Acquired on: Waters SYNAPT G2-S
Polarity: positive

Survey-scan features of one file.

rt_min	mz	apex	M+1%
13.85	347.813	1.8e2	-
13.91	234.863	1.2e3	-
13.91	197.912	1.0e3	-
13.91	192.922	6.1e2	-
13.91	251.901	6.0e2	-
13.91	124.978	5.2e2	-
13.91	238.935	3.9e2	-
13.91	224.909	3.3e2	-
13.91	110.961	3.2e2	-
13.91	115.940	2.9e2	-
13.91	425.784	2.8e2	-
13.91	173.870	2.8e2	-
13.91	206.949	2.8e2	-
13.91	285.880	2.6e2	-
13.91	156.994	2.6e2	-
13.91	277.889	2.4e2	-
13.91	153.066	2.3e2	-
13.91	471.788	2.2e2	-
13.91	190.872	2.1e2	-
13.91	192.913	1.5e2	-
13.99	237.935	1.6e3	-
13.99	309.937	1.1e3	-
13.99	385.838	7.0e2	-
13.99	276.885	5.8e2	-
13.99	322.889	5.1e2	-
13.99	229.144	4.0e2	-
13.99	185.927	3.8e2	-
13.99	291.862	2.3e2	-
13.99	408.849	2.2e2	-
14.05	128.972	3.9e2	-
14.05	266.915	3.6e2	-
14.05	256.880	2.6e2	-
14.05	107.951	2.3e2	-
14.05	231.892	2.3e2	-
14.05	409.761	2.1e2	-
14.12	155.964	3.3e2	-
14.12	207.945	1.8e2	-
14.12	407.823	1.8e2	-
14.12	116.928	1.7e2	-
14.12	134.062	1.7e2	-
14.12	267.951	1.3e2	-
14.18	294.894	2.2e2	-
14.18	289.911	2.1e2	-
14.18	130.008	2.1e2	-
14.18	138.958	1.7e2	-
14.18	272.881	1.6e2	-
14.18	417.874	1.5e2	-
14.24	234.919	3.2e2	-
14.24	224.907	3.0e2	-
14.24	216.933	2.5e2	-
14.24	367.891	2.4e2	-
14.24	263.904	2.1e2	-
14.31	270.914	5.3e2	-
14.31	234.866	2.9e2	-
14.31	295.871	2.1e2	-
14.31	143.971	1.9e2	-
14.31	302.079	1.8e2	-
14.37	266.912	3.9e2	-
14.37	252.901	2.0e2	-
14.37	221.910	1.9e2	-
14.45	261.918	2.5e2	-
14.45	261.900	1.1e2	-
14.45	179.938	1.1e2	-
14.51	288.919	3.3e2	-
14.58	119.089	2.3e2	-
14.64	226.953	1.6e2	-
14.64	212.939	1.6e2	-
14.64	217.105	1.2e2	-
14.70	207.985	2.3e2	-
14.83	197.901	3.7e2	-
